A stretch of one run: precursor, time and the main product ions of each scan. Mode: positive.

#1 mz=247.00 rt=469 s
peak	mass	intensity
1	211.1378	999

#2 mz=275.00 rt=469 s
peak	mass	intensity
1	179.9412	70
2	185.9609	71
3	189.0291	999
4	256.8695	84

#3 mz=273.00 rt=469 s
peak	mass	intensity
1	67.0595	205
2	81.0682	225
3	95.0899	163
4	123.0806	879
5	144.0393	200
6	159.0820	210
7	169.0962	217
8	237.1577	385
9	255.1451	999

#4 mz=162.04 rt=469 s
peak	mass	intensity
1	57.9325	56
2	70.0641	70
3	72.0459	31
4	73.0281	999
5	116.0737	364

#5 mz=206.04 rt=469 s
peak	mass	intensity
1	91.0525	999

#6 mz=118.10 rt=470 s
peak	mass	intensity
1	55.9341	269
2	58.0648	999
3	59.0736	349
4	59.9281	24
5	61.9270	33
6	71.9289	362
7	72.0819	44
8	72.9367	805
9	89.9386	204

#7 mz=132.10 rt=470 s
peak	mass	intensity
1	55.9348	376
2	62.9296	49
3	62.9813	148
4	71.9283	438
5	72.9310	319
6	72.9381	511
7	73.9369	134
8	73.9450	53
9	89.9446	59
10	90.9042	999
11	90.9362	133
12	90.9447	44
13	103.9536	63
14	113.9579	315

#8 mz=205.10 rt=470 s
peak	mass	intensity
1	72.9389	504
2	90.9737	113
3	91.0518	338
4	115.0580	253
5	117.0676	128
6	130.9233	270
7	146.0632	999
8	149.0266	432
9	188.0740	648

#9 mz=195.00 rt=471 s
peak	mass	intensity
1	53.0376	56
2	55.0187	114
3	58.0620	58
4	67.0517	502
5	77.0377	639
6	79.0543	477
7	81.0666	138
8	91.0565	146
9	95.0885	299
10	117.0684	332
11	121.0670	856
12	121.1025	169
13	131.0849	176
14	135.0792	267
15	149.0956	669
16	163.0750	999
17	177.0940	561

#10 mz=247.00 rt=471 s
peak	mass	intensity
1	158.9603	277
2	199.0379	310
3	205.8644	105
4	229.0963	999
5	229.1299	333

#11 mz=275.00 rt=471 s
peak	mass	intensity
1	132.0790	781
2	159.0947	858
3	174.9914	900
4	189.0305	468
5	215.8800	999

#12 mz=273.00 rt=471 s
peak	mass	intensity
1	79.0497	152
2	81.0704	691
3	123.0825	663
4	148.9296	104
5	151.0775	734
6	153.0193	106
7	169.0876	999
8	255.1615	681

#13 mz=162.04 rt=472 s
peak	mass	intensity
1	70.0609	88
2	70.0691	108
3	73.0288	999
4	116.0716	472
5	144.0618	127

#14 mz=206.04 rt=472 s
peak	mass	intensity
1	73.0263	999

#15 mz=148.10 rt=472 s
peak	mass	intensity
1	148.0376	222
2	148.0840	999

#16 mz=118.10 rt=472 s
peak	mass	intensity
1	55.9342	256
2	56.0496	33
3	56.9429	41
4	58.0652	999
5	59.0732	326
6	59.9300	25
7	71.9290	313
8	72.9372	942
9	89.9400	281

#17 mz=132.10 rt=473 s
peak	mass	intensity
1	55.9348	258
2	56.9328	26
3	62.9293	277
4	71.9291	160
5	72.9280	58
6	72.9345	458
7	73.9367	416
8	89.9392	421
9	90.9006	999
10	90.9395	456
11	100.8901	103
12	113.9507	182
13	113.9635	110

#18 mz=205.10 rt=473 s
peak	mass	intensity
1	91.0557	98
2	95.0926	200
3	143.0803	245
4	146.0563	371
5	149.0246	999
6	188.0718	561

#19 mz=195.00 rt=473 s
peak	mass	intensity
1	65.0370	130
2	77.0424	565
3	91.0562	999
4	93.0744	311
5	177.0802	214

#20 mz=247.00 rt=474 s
peak	mass	intensity
1	62.9806	786
2	202.8705	940
3	229.1220	999

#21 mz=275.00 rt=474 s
peak	mass	intensity
1	81.0710	70
2	151.0775	191
3	169.0916	304
4	186.9700	426
5	231.1145	118
6	246.8610	122
7	257.0885	999

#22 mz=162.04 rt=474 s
peak	mass	intensity
1	55.9344	28
2	72.0440	48
3	73.0278	999
4	116.0694	246
5	133.0629	22

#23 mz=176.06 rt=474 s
peak	mass	intensity
1	55.9312	999

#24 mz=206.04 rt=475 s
peak	mass	intensity
1	160.1118	999

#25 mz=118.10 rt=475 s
peak	mass	intensity
1	55.9346	320
2	56.9391	63
3	58.0647	922
4	59.0736	305
5	59.9302	37
6	71.9285	336
7	72.9360	999
8	76.9324	69
9	89.9371	128
10	89.9432	23
11	89.9490	85
12	91.0550	23

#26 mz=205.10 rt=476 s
peak	mass	intensity
1	55.9402	999
2	121.0557	735
3	130.9296	382
4	187.1115	914
5	188.0718	458

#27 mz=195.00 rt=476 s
peak	mass	intensity
1	91.0557	68
2	107.0488	368
3	108.0501	296
4	136.0487	166
5	163.0770	999
6	167.0972	414

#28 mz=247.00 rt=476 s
peak	mass	intensity
1	229.0067	999
2	229.1381	749
3	238.8793	510

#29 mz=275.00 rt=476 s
peak	mass	intensity
1	130.0604	497
2	142.8693	520
3	177.9341	290
4	200.8550	617
5	218.8651	322
6	233.8414	333
7	233.8846	999

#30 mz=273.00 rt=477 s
peak	mass	intensity
1	69.0688	223
2	69.0758	149
3	77.0388	79
4	79.0527	477
5	81.0711	286
6	121.0627	98
7	129.0896	305
8	151.0726	659
9	169.0843	814
10	195.0648	999
11	230.0418	543
12	237.1568	551

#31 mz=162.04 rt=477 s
peak	mass	intensity
1	53.9381	26
2	70.0626	189
3	73.0284	999
4	74.9341	31
5	77.0381	31
6	98.9590	35
7	104.0095	36
8	116.0669	298
9	146.0946	43

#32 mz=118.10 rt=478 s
peak	mass	intensity
1	55.9335	215
2	56.9406	31
3	57.9355	32
4	58.0648	999
5	59.0728	295
6	59.9277	89
7	71.9289	353
8	72.9363	784
9	76.9334	73
10	89.9386	225

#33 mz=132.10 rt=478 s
peak	mass	intensity
1	51.0240	59
2	55.9359	247
3	56.9342	62
4	62.9367	98
5	62.9827	33
6	71.9282	245
7	72.9354	625
8	73.9383	250
9	89.9402	411
10	90.9039	999
11	90.9387	177
12	103.9598	126

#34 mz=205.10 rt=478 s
peak	mass	intensity
1	79.0532	999
2	149.0238	514

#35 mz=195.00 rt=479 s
peak	mass	intensity
1	79.0501	310
2	91.0509	999
3	163.0762	609
4	166.9818	451
5	167.1050	301
6	177.0911	697

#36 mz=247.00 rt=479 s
peak	mass	intensity
1	124.0877	999
2	143.0920	716
3	157.0870	750
4	217.1185	661

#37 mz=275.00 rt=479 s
peak	mass	intensity
1	130.0657	838
2	146.0852	197
3	159.0917	206
4	215.9688	960
5	229.0906	988
6	233.9828	999

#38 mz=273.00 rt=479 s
peak	mass	intensity
1	112.9650	998
2	123.0768	694
3	165.0467	402
4	254.8703	999

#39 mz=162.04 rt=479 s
peak	mass	intensity
1	55.9343	36
2	70.0617	102
3	73.0281	999
4	77.0381	43
5	98.9611	73
6	116.0700	412
7	134.0646	141
8	134.0744	85
9	144.0621	29
10	144.0757	88

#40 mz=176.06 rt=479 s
peak	mass	intensity
1	55.9338	999

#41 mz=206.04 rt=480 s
peak	mass	intensity
1	152.0437	999

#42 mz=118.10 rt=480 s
peak	mass	intensity
1	55.9343	227
2	56.9436	24
3	58.0649	999
4	59.0716	213
5	59.9296	25
6	71.9285	267
7	72.9371	818
8	89.9400	190

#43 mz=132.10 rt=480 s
peak	mass	intensity
1	55.9341	182
2	62.9281	251
3	71.9300	143
4	72.9317	661
5	72.9401	276
6	73.9371	492
7	89.9364	34
8	89.9438	68
9	90.9029	999
10	90.9367	80
11	90.9748	23
12	103.9512	24
13	113.9588	153
14	114.9617	26

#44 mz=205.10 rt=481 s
peak	mass	intensity
1	55.9322	510
2	91.0536	347
3	115.0510	98
4	130.9263	645
5	130.9481	104
6	133.9081	421
7	144.0824	327
8	145.0966	548
9	149.0259	999

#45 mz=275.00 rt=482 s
peak	mass	intensity
1	103.0516	889
2	126.9466	493
3	130.0641	999
4	130.0728	250
5	159.0918	828
6	215.0519	963

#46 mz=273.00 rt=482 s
peak	mass	intensity
1	123.0769	294
2	123.0870	147
3	129.0844	452
4	199.1044	748
5	227.1266	999

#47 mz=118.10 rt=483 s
peak	mass	intensity
1	55.9339	276
2	56.9416	48
3	58.0652	999
4	59.0725	184
5	59.9311	66
6	71.9281	383
7	72.0800	27
8	72.9382	804
9	76.9326	23
10	89.9391	263

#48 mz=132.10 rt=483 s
peak	mass	intensity
1	55.9344	331
2	56.9344	47
3	62.9271	137
4	62.9819	136
5	71.9309	132
6	72.9350	520
7	73.9372	361
8	86.0980	115
9	88.0093	29
10	89.9390	103
11	90.9020	999
12	90.9346	89
13	113.9486	100
14	113.9614	232

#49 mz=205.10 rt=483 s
peak	mass	intensity
1	65.0364	293
2	115.0558	293
3	130.9236	312
4	145.9269	110
5	149.0183	999

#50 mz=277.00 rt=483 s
peak	mass	intensity
1	199.0269	999

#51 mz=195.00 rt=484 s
peak	mass	intensity
1	79.0534	156
2	103.0503	179
3	131.0937	302
4	132.9011	406
5	149.0752	215
6	152.0552	109
7	159.1142	999
8	163.0838	730

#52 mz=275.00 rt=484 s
peak	mass	intensity
1	69.0705	86
2	130.0671	999
3	146.0607	498
4	183.0917	279
5	188.0701	565
6	229.0968	624

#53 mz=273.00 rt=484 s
peak	mass	intensity
1	123.0817	451
2	129.0877	231
3	151.0690	999
4	169.0836	792
5	169.0937	792
6	183.0545	825
7	191.0679	842
8	209.0370	587
9	211.0387	295
10	213.1170	889
11	241.8417	316
12	254.8718	324
13	255.1637	649

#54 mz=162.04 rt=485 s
peak	mass	intensity
1	55.9355	37
2	58.9425	75
3	70.0669	62
4	73.0275	999
5	77.0389	65
6	116.0477	106
7	116.0727	438

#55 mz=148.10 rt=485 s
peak	mass	intensity
1	148.0884	999
2	148.1107	166

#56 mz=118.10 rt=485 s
peak	mass	intensity
1	55.9343	238
2	56.9414	22
3	58.0650	999
4	59.0732	254
5	61.9259	31
6	71.9295	303
7	72.0819	33
8	72.9376	886
9	76.9283	61
10	76.9346	34
11	89.9380	197

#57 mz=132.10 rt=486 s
peak	mass	intensity
1	55.9343	208
2	56.9350	63
3	62.9294	280
4	62.9823	44
5	71.9250	47
6	71.9294	351
7	72.9376	619
8	73.9374	144
9	89.9389	346
10	90.9045	999
11	90.9404	239
12	103.9579	57
13	113.9529	179
14	113.9588	134

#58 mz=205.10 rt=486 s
peak	mass	intensity
1	91.0520	520
2	105.0697	419
3	149.0148	333
4	149.0300	999
5	158.9254	688

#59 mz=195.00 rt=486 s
peak	mass	intensity
1	55.9313	106
2	56.0480	160
3	91.0524	136
4	121.0621	704
5	163.0777	999
6	177.0851	473

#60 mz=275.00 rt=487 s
peak	mass	intensity
1	118.0685	226
2	130.0585	999
3	130.0685	355
4	132.0749	80
5	142.0652	371
6	148.9321	338
7	169.0780	360
8	188.0767	95

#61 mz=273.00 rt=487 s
peak	mass	intensity
1	123.0773	999
2	169.0887	739
3	211.0437	275

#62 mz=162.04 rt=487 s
peak	mass	intensity
1	70.0674	136
2	70.0743	34
3	72.9317	69
4	73.0284	999
5	88.0769	57
6	91.0518	58
7	99.9735	61
8	116.0695	350
9	134.0675	70
10	144.0672	73

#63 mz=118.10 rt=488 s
peak	mass	intensity
1	55.9336	179
2	56.9415	33
3	58.0653	999
4	59.0735	261
5	71.9295	323
6	72.9366	835
7	76.9319	72
8	89.9389	308
9	100.9277	22

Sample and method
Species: Mus musculus
Instrument: ABI Sciex 5600 TripleTOF
Sample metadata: genotype: Ahr knockout (Ahr-/-); treatment: none (chow diet); material: serum; chromatography: Reversed phase; ACQUITY UPLC BEH C18 (100 x 2.1mm,1.7um)
Study: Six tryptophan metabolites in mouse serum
